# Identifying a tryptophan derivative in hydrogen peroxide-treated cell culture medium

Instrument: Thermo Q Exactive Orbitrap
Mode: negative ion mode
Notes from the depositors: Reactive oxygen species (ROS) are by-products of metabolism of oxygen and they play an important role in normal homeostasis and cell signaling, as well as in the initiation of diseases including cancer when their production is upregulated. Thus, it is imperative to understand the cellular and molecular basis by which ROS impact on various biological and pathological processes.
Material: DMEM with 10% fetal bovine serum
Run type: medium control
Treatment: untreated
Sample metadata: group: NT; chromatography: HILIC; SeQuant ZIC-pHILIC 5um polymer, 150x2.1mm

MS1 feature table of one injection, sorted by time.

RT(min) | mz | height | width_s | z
3.35 | 93.034 | 6.3e5 | 13 | 1
3.35 | 194.988 | 3.4e5 | 9 | -
3.35 | 82.029 | 3.0e5 | 48 | -
3.37 | 207.012 | 8.8e5 | 8 | 1
3.37 | 193.099 | 7.7e5 | 6 | -
3.37 | 106.020 | 3.1e5 | 17 | -
3.40 | 129.055 | 2.6e7 | 8 | 1
3.40 | 135.075 | 1.2e6 | 8 | -
3.40 | 115.075 | 1.2e6 | 6 | -
3.40 | 182.045 | 4.2e5 | 8 | -
3.47 | 113.006 | 8.7e5 | 6 | -
3.49 | 112.962 | 8.4e5 | 5 | -
3.52 | 112.963 | 1.1e6 | 8 | 1
3.54 | 166.053 | 1.0e6 | 443 | -
3.54 | 146.024 | 4.9e5 | 12 | 1
3.56 | 112.984 | 1.2e8 | 17 | 1
3.56 | 68.995 | 9.2e6 | 14 | 1
3.56 | 174.985 | 1.1e6 | 14 | 1
3.58 | 106.020 | 3.0e5 | 5 | -
3.63 | 113.007 | 8.6e5 | 8 | -
3.67 | 113.006 | 1.0e6 | 8 | -
3.67 | 112.962 | 6.4e5 | 8 | -
3.67 | 106.060 | 3.1e5 | 24 | -
3.74 | 121.028 | 1.3e6 | 12 | 1
3.78 | 150.001 | 2.4e6 | 13 | 1
3.84 | 121.029 | 6.3e5 | 12 | -
3.89 | 91.021 | 6.2e6 | 23 | -
3.89 | 92.021 | 2.8e5 | 20 | -
3.93 | 165.978 | 3.5e6 | 12 | 1
4.09 | 115.039 | 1.3e6 | 34 | 1
4.11 | 82.029 | 2.6e5 | 11 | -
4.20 | 101.060 | 5.6e5 | 52 | 1
4.29 | 114.935 | 1.6e6 | 17 | 1
4.29 | 123.901 | 5.8e5 | 21 | -
4.29 | 105.935 | 3.5e5 | 19 | -
4.34 | 106.020 | 2.7e5 | 26 | -
4.45 | 106.060 | 3.1e5 | 19 | -
4.49 | 106.020 | 2.9e5 | 5 | -
4.53 | 82.029 | 3.4e5 | 26 | -
4.53 | 121.028 | 3.2e5 | 29 | 1
4.53 | 106.059 | 2.6e5 | 14 | 1
4.62 | 121.040 | 1.9e6 | 19 | 1
4.72 | 82.029 | 2.9e5 | 14 | -
4.78 | 165.077 | 7.9e5 | 26 | -
4.97 | 147.067 | 3.6e5 | 5 | -
5.10 | 147.067 | 4.6e5 | 12 | -
5.21 | 87.044 | 6.5e5 | 32 | -
5.33 | 133.991 | 6.3e5 | 19 | -
5.61 | 147.067 | 4.7e5 | 59 | -
5.63 | 166.017 | 3.1e6 | 23 | 1
5.88 | 135.043 | 2.0e6 | 21 | 1
5.88 | 134.046 | 9.7e5 | 22 | 1
5.91 | 136.040 | 1.3e6 | 21 | 1
5.99 | 281.099 | 2.8e5 | 24 | -
5.99 | 136.019 | 2.7e5 | 23 | -
6.01 | 87.008 | 6.7e5 | 23 | 1
6.05 | 132.011 | 9.1e5 | 25 | 1
6.14 | 218.103 | 4.6e6 | 30 | 1
6.14 | 259.120 | 5.7e5 | 29 | 1
6.20 | 73.028 | 1.5e6 | 23 | 1
6.23 | 110.975 | 3.1e5 | 15 | -
6.27 | 124.006 | 3.2e5 | 18 | -
6.54 | 326.125 | 2.9e5 | 26 | 1
6.64 | 82.953 | 4.8e5 | 16 | -
6.68 | 112.016 | 1.0e6 | 19 | 1
6.68 | 244.059 | 5.9e5 | 19 | -
6.68 | 243.062 | 4.9e5 | 19 | 1
6.71 | 111.019 | 8.7e5 | 19 | 1
6.71 | 164.035 | 6.5e5 | 7 | 1
6.78 | 307.055 | 6.4e5 | 18 | 1
6.78 | 306.058 | 5.0e5 | 18 | 1
6.82 | 147.044 | 3.4e5 | 16 | -
6.84 | 174.098 | 3.0e6 | 16 | -
6.87 | 164.071 | 1.7e7 | 17 | 1
6.87 | 199.037 | 4.8e5 | 22 | -
6.87 | 292.140 | 3.8e5 | 27 | 1
6.87 | 338.037 | 3.3e5 | 24 | 1
6.91 | 91.029 | 8.4e5 | 23 | -
6.91 | 89.008 | 6.2e5 | 5 | -
6.91 | 190.073 | 2.6e5 | 32 | 1
6.93 | 89.038 | 8.9e5 | 5 | -
6.99 | 89.023 | 9.0e7 | 10 | 1
6.99 | 270.976 | 3.2e5 | 22 | -
7.02 | 288.986 | 5.8e5 | 22 | -
7.06 | 89.023 | 9.4e7 | 14 | -
7.06 | 149.046 | 2.8e5 | 9 | -
7.06 | 202.073 | 2.6e5 | 32 | -
7.08 | 91.027 | 6.4e5 | 23 | 1
7.10 | 89.008 | 1.1e6 | 8 | 1
7.12 | 90.027 | 3.3e6 | 23 | 1
7.12 | 157.051 | 3.1e5 | 7 | -
7.14 | 89.038 | 1.2e6 | 10 | 1
7.19 | 187.041 | 6.9e6 | 21 | 1
7.19 | 186.045 | 1.5e6 | 21 | -
7.19 | 172.957 | 1.5e6 | 24 | -
7.21 | 221.012 | 1.6e6 | 4 | -
7.21 | 89.008 | 1.0e6 | 8 | -
7.34 | 131.090 | 1.4e6 | 16 | 1
7.37 | 130.086 | 2.2e7 | 16 | 1
7.37 | 131.083 | 1.9e6 | 16 | 1
7.39 | 137.103 | 2.7e6 | 16 | -
7.39 | 302.998 | 7.6e5 | 11 | 1
7.41 | 129.031 | 2.5e7 | 19 | 1
7.41 | 128.034 | 3.5e6 | 17 | -
7.41 | 145.051 | 7.3e5 | 30 | -
7.41 | 151.013 | 4.0e5 | 17 | 1
7.41 | 157.051 | 2.5e5 | 8 | -
7.59 | 136.027 | 2.8e5 | 18 | 1
7.61 | 267.073 | 1.3e6 | 18 | 1
7.63 | 268.071 | 1.6e6 | 18 | 1
7.71 | 146.965 | 3.0e6 | 18 | -
7.71 | 209.949 | 5.7e5 | 12 | 1
7.78 | 130.086 | 1.9e7 | 18 | 1
7.78 | 137.103 | 2.3e6 | 17 | -
7.80 | 131.083 | 2.0e6 | 17 | 1
7.80 | 235.953 | 7.2e5 | 37 | -
7.99 | 132.056 | 7.2e5 | 114 | -
8.04 | 146.045 | 3.1e6 | 20 | 1
8.04 | 154.057 | 2.2e6 | 16 | -
8.04 | 147.042 | 6.9e5 | 20 | -
8.06 | 322.009 | 2.9e5 | 14 | -
8.08 | 203.082 | 2.6e6 | 18 | 1
8.30 | 126.904 | 6.8e5 | 15 | -
8.35 | 91.029 | 3.9e5 | 10 | -
8.37 | 100.985 | 4.9e5 | 429 | -
8.44 | 154.946 | 4.5e5 | 71 | -
8.46 | 94.979 | 6.4e6 | 281 | -
8.46 | 172.957 | 2.8e6 | 69 | -
8.46 | 173.957 | 2.6e5 | 61 | -
8.58 | 91.029 | 4.5e5 | 15 | -
8.67 | 150.041 | 4.3e5 | 16 | 1
8.86 | 116.071 | 1.4e7 | 17 | 1
8.86 | 122.084 | 1.5e6 | 16 | -
8.89 | 117.068 | 3.2e5 | 16 | 1
8.99 | 91.029 | 5.0e5 | 58 | -
8.99 | 148.051 | 3.2e5 | 49 | -
9.12 | 114.055 | 1.8e6 | 14 | 1
9.12 | 115.052 | 1.7e6 | 14 | 1
9.12 | 120.069 | 9.7e5 | 15 | -
9.23 | 131.035 | 4.7e5 | 33 | -
9.33 | 136.051 | 4.3e5 | 18 | 1
9.37 | 180.066 | 1.7e7 | 17 | 1
9.37 | 190.093 | 3.4e6 | 17 | -
9.37 | 354.032 | 1.6e6 | 16 | 1
9.37 | 383.123 | 1.0e6 | 14 | 1
9.37 | 393.150 | 3.1e5 | 16 | 1
9.40 | 202.048 | 8.1e5 | 25 | -
9.46 | 196.074 | 6.0e5 | 12 | 1
9.51 | 283.078 | 2.6e5 | 13 | 1
9.66 | 95.979 | 3.1e5 | 255 | -
9.68 | 131.035 | 2.9e5 | 7 | -
9.71 | 76.969 | 3.0e5 | 253 | -
9.75 | 135.029 | 1.6e6 | 14 | 1
9.78 | 90.970 | 3.7e5 | 142 | -
9.80 | 129.018 | 2.8e5 | 13 | 1
9.83 | 245.043 | 2.8e6 | 10 | 1
9.89 | 338.004 | 1.0e6 | 11 | 1
9.92 | 164.038 | 7.1e6 | 12 | 1
9.96 | 131.035 | 3.7e5 | 19 | -
9.96 | 91.029 | 3.5e5 | 25 | -
10.05 | 174.828 | 6.3e5 | 13 | -
10.07 | 170.832 | 3.7e6 | 13 | 1
10.07 | 168.835 | 2.4e6 | 13 | -
10.12 | 130.956 | 5.5e5 | 11 | -
10.14 | 208.934 | 7.1e6 | 14 | -
10.14 | 210.931 | 3.0e6 | 14 | -
10.14 | 286.912 | 1.5e6 | 14 | -
10.14 | 209.934 | 7.0e5 | 13 | 1
10.14 | 288.909 | 5.9e5 | 13 | -
10.14 | 251.090 | 5.2e5 | 10 | 1
10.14 | 250.093 | 4.7e5 | 10 | 1
10.14 | 131.035 | 3.1e5 | 5 | -
10.17 | 280.104 | 6.0e6 | 10 | 1
10.17 | 217.048 | 2.4e6 | 11 | 1
10.17 | 312.908 | 7.1e5 | 20 | -
10.17 | 232.924 | 5.8e5 | 16 | -
10.17 | 160.061 | 5.7e5 | 10 | 1
10.17 | 332.916 | 4.0e5 | 20 | -
10.17 | 181.071 | 3.4e5 | 13 | 1
10.17 | 285.046 | 3.0e5 | 11 | -
10.17 | 314.905 | 2.8e5 | 22 | 1
10.22 | 94.924 | 1.2e6 | 33 | -
10.24 | 92.927 | 1.9e6 | 43 | -
10.26 | 330.919 | 1.0e6 | 19 | -
10.26 | 130.888 | 6.9e5 | 16 | 1
10.26 | 128.891 | 6.1e5 | 18 | 1
10.26 | 146.866 | 2.5e5 | 19 | -
10.29 | 308.099 | 7.0e5 | 13 | 1
10.33 | 258.921 | 3.2e5 | 20 | -
10.39 | 198.954 | 3.4e5 | 17 | -
10.39 | 96.986 | 2.8e5 | 15 | -
10.44 | 96.951 | 2.6e5 | 13 | -
10.56 | 195.050 | 1.1e7 | 15 | 1
10.56 | 347.053 | 7.7e5 | 13 | 1
10.56 | 346.056 | 4.7e5 | 15 | 1
10.56 | 96.951 | 3.0e5 | 18 | -
10.56 | 246.982 | 3.0e5 | 16 | -
10.60 | 292.072 | 2.2e7 | 13 | 1
10.60 | 242.080 | 9.8e6 | 13 | 1
10.60 | 318.096 | 2.0e6 | 15 | 1
